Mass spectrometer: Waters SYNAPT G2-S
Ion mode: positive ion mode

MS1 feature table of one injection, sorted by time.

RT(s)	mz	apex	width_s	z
509	163.077	3.7e2	5	-
509	227.039	3.5e2	5	-
509	258.058	3.2e2	3	-
509	182.193	2.7e2	2	-
509	293.114	2.7e2	3	-
510	195.102	2.5e2	3	-
510	257.142	3.8e2	4	-
510	331.216	3.8e2	2	-
511	281.056	2.7e2	11	-
511	149.025	2.7e2	9	-
512	211.066	6.2e2	5	-
512	194.120	5.5e2	3	-
512	185.117	2.8e2	7	-
512	317.055	4.3e2	2	-
512	190.936	2.5e2	6	-
513	102.014	2.7e2	8	-
513	183.046	3.1e2	4	-
513	115.965	2.6e2	17	-
513	293.111	2.6e2	1	-
513	191.943	3.4e2	4	-
515	284.242	5.7e2	7	-
515	295.094	2.9e2	10	-
515	199.134	6.0e2	4	-
516	219.060	3.5e2	5	-
516	317.142	3.0e2	4	-
516	287.188	2.7e2	3	-
516	287.186	4.3e2	4	-
516	200.148	3.1e2	4	-
516	118.032	2.3e2	4	-
516	256.972	3.5e2	4	-
516	230.893	3.0e2	8	-
517	413.272	3.8e2	5	-
517	236.988	5.1e2	2	-
517	172.996	4.9e2	4	-
517	257.138	3.8e2	2	-
517	156.044	3.0e2	6	-
517	251.129	2.9e2	2	-
518	233.995	3.9e2	3	-
518	195.915	3.4e2	5	-
518	135.022	3.4e2	4	-
